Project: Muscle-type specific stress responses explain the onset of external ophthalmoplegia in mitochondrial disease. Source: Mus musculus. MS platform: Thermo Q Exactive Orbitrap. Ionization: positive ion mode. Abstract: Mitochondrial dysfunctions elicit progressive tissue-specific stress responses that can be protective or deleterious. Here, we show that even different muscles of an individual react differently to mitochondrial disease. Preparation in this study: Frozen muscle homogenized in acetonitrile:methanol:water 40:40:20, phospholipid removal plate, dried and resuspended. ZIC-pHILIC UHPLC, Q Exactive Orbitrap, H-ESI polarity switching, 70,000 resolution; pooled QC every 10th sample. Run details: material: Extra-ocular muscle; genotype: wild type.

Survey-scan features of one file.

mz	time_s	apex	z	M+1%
597.156	390	1.2e5	-	-
137.035	391	2.6e5	-	-
165.076	391	2.2e5	-	-
73.065	391	1.6e5	-	-
360.107	391	1.5e5	-	-
172.170	391	1.2e5	-	-
327.008	392	5.2e5	-	-
250.105	393	7.8e5	-	-
137.056	393	6.3e5	-	-
132.077	393	2.6e5	-	-
55.029	393	2.3e5	-	-
157.097	393	1.8e5	-	-
162.112	393	1.4e5	-	-
256.166	393	1.1e5	-	-
159.028	394	1.8e6	-	-
149.117	394	3.5e5	-	-
177.000	394	2.5e5	-	-
249.241	394	1.9e5	-	-
212.090	394	1.8e5	-	-
185.117	394	1.2e5	-	-
236.164	396	2.4e5	-	-
266.123	396	2.3e5	-	-
187.108	397	1.3e6	1	11
119.035	397	9.8e5	-	-
295.066	397	9.5e5	-	-
274.081	397	4.4e5	-	-
307.151	397	2.7e5	-	-
110.034	397	2.1e5	-	-
67.029	397	2.0e5	-	-
136.038	397	2.0e5	-	-
213.123	397	1.6e5	-	-
70.065	397	1.5e5	-	-
279.159	397	1.3e5	-	-
219.086	397	1.3e5	-	-
212.149	397	1.1e5	-	-
198.087	398	1.3e6	1	15
197.113	398	7.4e5	-	-
160.062	398	3.6e5	-	-
267.134	398	1.5e5	-	-
200.128	398	1.5e5	-	-
